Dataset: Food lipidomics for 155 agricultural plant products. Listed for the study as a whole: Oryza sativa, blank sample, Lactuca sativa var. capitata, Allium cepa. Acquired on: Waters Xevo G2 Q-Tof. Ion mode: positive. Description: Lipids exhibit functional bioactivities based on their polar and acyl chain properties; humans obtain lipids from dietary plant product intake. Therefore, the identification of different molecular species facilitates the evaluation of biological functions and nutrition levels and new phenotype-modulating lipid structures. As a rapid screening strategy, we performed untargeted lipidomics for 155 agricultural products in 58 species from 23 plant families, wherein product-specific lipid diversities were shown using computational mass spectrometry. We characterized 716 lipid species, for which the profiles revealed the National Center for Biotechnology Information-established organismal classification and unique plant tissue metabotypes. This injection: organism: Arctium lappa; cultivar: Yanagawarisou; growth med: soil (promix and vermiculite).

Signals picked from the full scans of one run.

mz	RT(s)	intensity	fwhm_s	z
155.120	652	2.9e2	4	-
169.133	653	5.2e2	1	-
756.546	653	3.7e2	2	-
183.146	653	3.4e2	2	-
714.514	653	9.5e2	3	-
536.445	653	3.6e2	2	-
691.521	653	3.3e2	1	-
695.456	653	2.9e2	3	-
139.123	653	5.5e2	2	-
129.099	653	4.4e2	3	-
279.160	654	4.0e2	3	-
871.570	654	9.1e2	5	1
536.423	654	8.6e2	1	-
690.497	654	1.0e3	2	-
920.883	655	3.0e2	1	-
688.493	655	6.1e2	2	-
199.172	655	5.4e2	2	-
894.547	655	3.8e2	3	1
537.439	655	4.9e2	1	-
862.867	655	2.9e2	2	-
758.560	655	3.4e2	2	-
950.917	655	3.2e2	2	-
955.914	655	2.9e2	2	-
409.395	656	3.6e2	2	-
715.517	656	3.4e2	3	-
871.578	656	1.1e3	2	-
409.371	656	5.4e2	2	-
695.472	656	3.2e2	3	-
155.113	657	3.4e2	2	-
114.092	657	3.0e2	3	-
171.139	657	3.7e2	3	-
782.558	657	6.4e2	1	-
129.104	657	4.0e2	4	-
915.873	658	1.1e3	6	1
188.955	658	5.8e2	2	-
125.105	658	4.3e2	1	-
894.539	658	2.9e2	2	-
719.469	658	3.0e2	2	-
895.557	658	2.8e2	1	-
149.023	658	9.0e2	6	-
170.127	658	9.0e2	5	-
171.148	658	4.5e2	4	-
712.492	658	4.3e2	3	-
695.447	658	4.3e2	2	-
915.891	658	3.3e2	4	-
169.131	659	9.0e2	2	-
715.522	659	3.0e2	2	-
209.078	659	2.8e2	3	-
391.283	659	1.4e3	5	-
188.959	659	7.9e2	2	-
691.519	659	4.0e2	4	-
391.289	659	1.1e3	3	-
128.106	659	4.7e2	2	-
872.578	660	4.6e2	3	-
691.499	660	6.0e2	2	-
147.936	660	4.8e2	4	-
715.512	660	3.6e2	2	-
188.956	660	8.3e2	8	-
758.567	660	5.7e2	1	-
716.522	661	5.7e2	1	-
392.280	661	4.9e2	2	-
338.339	661	3.6e2	2	-
158.155	661	3.6e2	2	-
111.091	661	3.5e2	2	-
985.969	661	4.9e2	1	-
713.480	661	4.0e2	2	-
409.379	661	3.8e2	2	-
714.503	661	1.1e3	7	-
712.486	662	5.9e2	1	-
536.441	662	5.0e2	4	-
824.799	662	3.3e2	7	-
241.199	662	3.1e2	2	-
149.021	662	6.8e2	1	-
183.150	662	3.9e2	2	-
719.463	662	3.6e2	2	-
695.456	662	3.4e2	2	-
691.512	662	3.3e2	1	-
241.207	663	5.7e2	1	-
149.933	663	7.1e2	3	-
872.578	663	5.1e2	3	-
692.513	663	3.9e2	2	-
716.528	663	3.2e2	2	-
139.123	663	3.9e2	2	-
171.141	663	3.7e2	2	-
169.126	663	3.6e2	1	-
760.580	663	3.5e2	2	-
712.491	664	6.0e2	2	1
688.496	664	4.3e2	1	1
715.504	664	3.2e2	3	-
871.573	664	1.0e3	8	-
536.431	664	5.6e2	1	-
782.564	664	3.6e2	2	-
125.104	664	4.1e2	1	-
825.796	664	6.7e2	1	-
695.473	664	5.0e2	2	-
170.131	665	7.6e2	3	-
279.159	665	5.9e2	3	-
147.931	665	9.8e2	7	-
409.387	665	3.2e2	3	-
171.148	665	4.4e2	2	-
698.494	665	3.4e2	2	-
716.506	666	5.6e2	1	-
169.132	666	5.0e2	4	-
241.204	666	5.0e2	2	-
575.500	666	2.8e2	5	-
338.341	666	6.2e2	1	-
129.102	666	4.2e2	4	-
758.579	666	3.6e2	1	-
688.492	666	3.5e2	3	-
690.504	666	9.5e2	10	-
892.530	666	3.3e2	1	-
576.506	667	3.0e2	3	-
871.578	667	1.1e3	7	-
118.085	667	3.6e2	4	-
842.822	667	3.3e2	4	-
715.519	667	3.2e2	2	-
690.519	668	4.2e2	2	-
536.435	668	5.1e2	4	-
695.459	668	5.3e2	2	-
183.146	668	3.3e2	2	-
169.136	669	4.6e2	3	-
114.093	669	3.6e2	2	-
241.197	669	2.8e2	1	-
715.506	669	4.8e2	4	-
128.102	669	3.4e2	2	-
171.137	670	6.7e2	1	-
893.534	670	5.5e2	5	-
392.284	670	3.7e2	3	-
575.500	670	3.1e2	1	-
156.131	670	3.7e2	2	-
713.482	670	4.2e2	3	-
125.110	670	3.5e2	3	-
171.142	671	5.2e2	1	-
129.100	671	4.0e2	7	-
111.091	671	5.4e2	2	-
873.567	671	3.8e2	3	-
712.497	671	5.2e2	4	-
409.381	671	1.3e3	3	-
147.930	671	7.3e2	2	-
536.425	672	3.7e2	2	-
279.162	672	4.6e2	2	-
575.492	672	3.1e2	2	-
842.818	672	4.8e2	2	-
409.391	672	1.5e3	2	-
392.295	672	3.0e2	1	-
758.583	673	3.7e2	2	-
169.130	673	3.5e2	1	-
688.481	673	3.7e2	1	-
147.933	673	1.1e3	4	-
241.202	673	5.1e2	1	-
841.844	673	3.2e2	8	-
129.106	673	6.2e2	2	-
207.160	673	3.8e2	2	-
894.523	674	4.8e2	2	-
893.548	674	3.1e2	5	-
279.157	674	4.0e2	2	-
749.797	674	3.1e2	2	-
691.494	674	2.9e2	3	-
690.501	674	1.1e3	3	-
1515.447	674	4.1e2	2	1
767.741	674	5.4e2	2	-
758.584	674	4.0e2	1	-
125.107	674	3.2e2	3	-
716.513	675	4.6e2	2	-
169.131	675	4.1e2	3	-
171.150	675	3.0e2	3	-
575.492	675	3.5e2	3	-
691.521	675	5.6e2	2	-
410.381	675	7.9e2	7	-
697.480	675	4.4e2	2	-
790.825	675	4.2e2	3	-
111.092	675	3.3e2	4	-
1193.112	675	3.0e2	5	-
169.140	676	5.2e2	3	-
791.834	676	4.0e2	2	-
496.488	676	3.9e2	1	-
427.385	676	3.3e2	2	-
139.121	676	2.9e2	3	-
338.338	676	4.5e2	2	-
688.490	676	3.8e2	3	-
1516.467	676	3.4e2	4	-
188.957	676	1.1e3	3	-
691.515	677	6.1e2	2	-
241.195	677	4.8e2	2	-
183.146	677	2.8e2	3	-
920.855	677	5.2e2	2	-
808.789	677	2.9e2	6	-
125.107	677	6.4e2	2	-
1499.499	677	6.1e2	3	-
759.580	677	3.4e2	2	-
1498.521	678	7.6e2	3	-
798.783	678	3.7e2	2	-
921.876	678	3.3e2	1	-
155.119	678	5.9e2	2	-
717.432	678	3.4e2	2	-
692.517	678	3.2e2	1	-
1261.127	678	5.9e2	4	-
920.891	678	5.2e2	1	-
688.480	678	4.9e2	2	-
599.496	678	2.8e2	1	-
1497.517	678	5.2e2	4	-
766.754	678	4.8e2	2	-
756.547	678	3.9e2	3	-
1480.554	678	3.9e2	1	-
871.573	679	9.1e2	9	1
471.494	679	7.9e2	4	-
139.121	679	4.1e2	1	-
713.491	679	3.2e2	2	-
410.392	679	6.6e2	1	-
789.814	679	5.3e2	3	-
695.478	679	4.4e2	4	-
495.468	679	4.2e2	2	-
715.521	679	4.0e2	2	-
798.816	679	3.4e2	3	-
1499.517	679	3.0e2	5	-
892.515	679	3.0e2	2	-
893.542	679	4.4e2	3	-
712.495	679	6.4e2	3	-
716.525	679	3.5e2	4	-
183.150	679	3.0e2	2	-
190.957	680	1.0e3	9	-
690.508	680	1.0e3	8	-
536.438	680	5.1e2	2	-
575.507	680	4.2e2	5	-
169.134	680	6.8e2	10	-
151.124	680	5.2e2	2	-
1262.114	680	4.3e2	2	-
799.807	681	3.2e2	4	-
241.204	681	3.7e2	4	-
167.035	681	3.3e2	3	-
715.505	681	5.6e2	5	-
691.515	681	4.0e2	2	-
209.087	681	2.8e2	3	-
188.956	682	1.0e3	4	-
139.120	682	5.3e2	1	-
688.490	682	4.7e2	5	-
691.505	682	4.7e2	5	-
114.094	682	3.3e2	1	-
872.591	682	5.0e2	3	-
696.477	682	3.9e2	2	-
712.479	682	7.5e2	4	-
470.490	682	6.7e2	2	-
575.506	682	3.2e2	3	-
1262.100	683	2.9e2	2	-
171.158	683	2.8e2	2	-
338.341	683	3.7e2	1	-
147.931	683	9.6e2	11	-
780.556	683	3.4e2	5	-
690.514	684	8.1e2	3	1
894.544	684	3.8e2	4	-
893.531	684	3.7e2	3	-
893.560	684	5.9e2	2	-
170.127	685	1.0e3	6	-
427.377	685	4.7e2	1	-
149.023	685	8.9e2	8	-
1195.114	685	3.7e2	4	-
716.492	685	3.0e2	2	-
188.961	685	7.3e2	4	-
279.160	685	4.1e2	7	-
118.087	685	3.6e2	2	-
691.497	685	2.8e2	1	-
167.035	686	5.9e2	1	-
758.574	686	6.2e2	5	-
1275.109	687	3.0e2	2	-
149.024	687	8.9e2	2	-
392.280	687	3.5e2	5	-
717.430	687	2.9e2	2	-
151.122	688	4.4e2	2	-
714.509	688	1.1e3	3	-
188.957	688	7.4e2	7	-
795.784	688	3.8e2	4	-
241.203	688	3.0e2	3	-
129.105	689	5.5e2	3	-
712.504	689	4.3e2	2	-
125.107	689	3.0e2	4	-
715.506	689	6.4e2	3	-
835.797	690	5.4e2	3	-
1276.136	690	8.1e2	2	-
871.568	690	7.2e2	5	-
139.127	690	4.8e2	2	-
169.133	690	8.6e2	7	-
129.100	690	4.2e2	2	-
782.571	690	3.7e2	4	-
893.530	690	3.6e2	3	-
695.457	690	3.4e2	3	-
125.103	690	3.1e2	2	-
696.455	690	3.1e2	2	-
794.777	690	4.4e2	7	-
691.511	690	4.0e2	3	-
183.148	690	3.6e2	3	-
836.813	690	3.4e2	6	-
1571.520	690	3.1e2	4	-
719.469	690	3.0e2	2	-
410.386	691	9.1e2	3	-
716.511	691	4.6e2	4	-
795.770	691	4.2e2	4	-
836.790	691	3.1e2	2	1
1276.116	692	3.9e2	3	1
111.089	692	3.5e2	2	-
688.479	692	3.5e2	2	-
948.900	692	5.2e2	1	-
392.285	692	5.0e2	7	-
780.546	692	3.7e2	2	-
125.099	693	5.4e2	2	-
984.948	693	4.5e2	2	-
942.902	693	6.9e2	4	-
1275.107	693	5.1e2	2	-
1276.086	693	3.8e2	3	-
114.091	693	3.7e2	2	-
149.023	693	7.5e2	11	-
170.130	693	1.0e3	8	-
129.106	693	2.9e2	2	-
871.583	694	9.3e2	2	-
712.474	694	3.7e2	3	-
188.204	694	2.8e2	2	-
690.514	694	8.9e2	4	-
183.147	694	4.6e2	1	-
695.468	694	4.5e2	5	-
688.486	694	4.5e2	2	-
943.871	694	6.9e2	2	-
758.566	694	5.8e2	2	-
125.101	694	4.1e2	2	-
167.036	694	3.8e2	2	-
139.123	694	3.0e2	4	-
149.021	695	8.5e2	2	-
943.909	695	5.3e2	2	-
715.521	695	3.5e2	4	-
169.130	695	5.1e2	2	-
188.960	695	7.9e2	2	-
1276.125	695	4.1e2	2	-
716.493	695	3.4e2	1	-
871.574	695	1.1e3	3	-
714.505	695	8.8e2	5	-
1276.096	695	5.9e2	2	-
690.488	695	5.7e2	3	-
241.204	695	3.9e2	2	-
756.541	695	3.0e2	2	-
872.567	696	5.4e2	5	-
125.107	696	3.6e2	5	-
199.171	696	2.9e2	2	-
758.567	697	5.8e2	1	-
893.537	697	3.5e2	2	-
190.958	697	9.1e2	8	-
241.201	697	3.5e2	2	-
537.436	697	3.4e2	2	-
691.499	698	3.3e2	2	-
696.478	698	3.8e2	1	-
188.957	698	9.3e2	7	-
712.475	698	5.7e2	2	-
171.145	698	4.8e2	2	-
872.583	698	4.5e2	3	-
167.033	698	3.9e2	1	-
695.454	698	3.4e2	2	-
716.522	698	4.2e2	2	-
392.279	699	3.8e2	2	-
690.510	699	9.0e2	12	-
697.476	699	4.5e2	1	-
691.515	699	8.3e2	2	-
871.574	699	6.6e2	3	-
713.491	700	3.6e2	3	-
688.497	700	3.1e2	4	-
758.569	700	2.8e2	2	-
893.541	700	4.8e2	3	1
167.033	700	3.6e2	2	-
714.520	700	4.6e2	2	-
279.158	700	3.7e2	3	-
782.550	700	3.2e2	2	-
129.102	701	3.7e2	2	-
716.523	701	3.4e2	2	-
688.475	701	3.7e2	3	-
190.955	701	7.2e2	2	-
111.091	701	3.9e2	4	-
171.150	702	3.1e2	4	-
169.121	702	3.1e2	2	-
690.486	702	4.7e2	3	-
139.122	702	4.2e2	2	-
155.117	703	3.6e2	1	-
872.572	703	5.2e2	1	-
409.384	703	4.6e2	2	-
149.023	704	6.9e2	5	-
697.468	704	5.0e2	1	-
125.104	704	3.7e2	3	-
536.441	704	3.1e2	2	-
392.281	704	3.1e2	4	-
169.135	704	5.3e2	2	-
715.518	704	4.4e2	2	-
183.147	704	4.2e2	2	-
800.819	704	4.0e2	5	-
712.495	705	4.7e2	7	1
575.498	705	3.7e2	1	-
279.154	705	3.4e2	2	-
167.026	705	3.2e2	3	-
151.119	705	3.1e2	5	-
128.108	705	4.1e2	4	-
893.539	705	4.2e2	3	-
188.957	705	7.5e2	1	-
691.527	705	4.2e2	2	-
111.089	706	5.2e2	3	-
871.579	706	8.5e2	8	-
714.506	706	9.6e2	12	1
